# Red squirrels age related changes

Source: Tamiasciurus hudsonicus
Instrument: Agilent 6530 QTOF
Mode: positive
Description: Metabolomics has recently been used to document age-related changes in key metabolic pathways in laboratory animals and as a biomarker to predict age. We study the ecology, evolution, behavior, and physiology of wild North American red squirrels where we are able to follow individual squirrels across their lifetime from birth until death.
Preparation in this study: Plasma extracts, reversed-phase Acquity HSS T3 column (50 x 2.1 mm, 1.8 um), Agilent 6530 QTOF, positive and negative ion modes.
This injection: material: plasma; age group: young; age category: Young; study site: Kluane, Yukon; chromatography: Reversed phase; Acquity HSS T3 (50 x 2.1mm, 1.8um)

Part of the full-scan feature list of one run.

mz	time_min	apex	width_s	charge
158.004	10.11	3.4e3	76	-
557.164	10.12	7.3e3	5	1
359.151	10.13	5.9e3	4	1
195.102	10.15	3.7e3	7	-
539.284	10.18	5.3e3	4	1
463.272	10.18	3.7e3	5	1
309.133	10.19	3.6e3	6	1
213.111	10.20	5.1e3	6	-
525.289	10.21	6.5e3	5	1
107.070	10.24	1.4e4	5	1
89.060	10.24	7.7e3	5	-
374.255	10.26	4.6e3	5	1
197.080	10.28	6.8e3	4	-
203.110	10.29	1.4e4	5	1
244.095	10.32	5.4e3	4	-
539.283	10.38	1.0e4	5	1
313.197	10.38	8.3e3	4	1
463.270	10.38	4.6e3	5	1
229.142	10.39	2.1e4	5	1
207.159	10.40	6.1e3	5	-
267.123	10.41	1.4e4	5	1
297.134	10.46	4.2e3	5	-
269.137	10.49	9.0e3	6	1
158.999	10.50	5.4e3	66	-
207.100	10.53	5.7e3	6	-
229.141	10.54	1.8e4	5	1
207.157	10.54	4.6e3	6	-
184.991	10.54	3.3e3	40	-
285.132	10.56	4.1e3	5	1
130.066	10.60	4.3e3	6	-
212.070	10.60	3.5e3	6	-
190.086	10.61	1.8e4	6	1
130.065	10.61	4.0e3	4	-
142.563	10.63	5.8e3	5	-
210.111	10.64	1.1e4	5	-
133.101	10.64	7.2e3	5	-
142.123	10.64	3.8e3	6	-
205.143	10.64	3.6e3	5	-
187.133	10.65	1.4e4	5	-
188.130	10.65	9.6e3	5	1
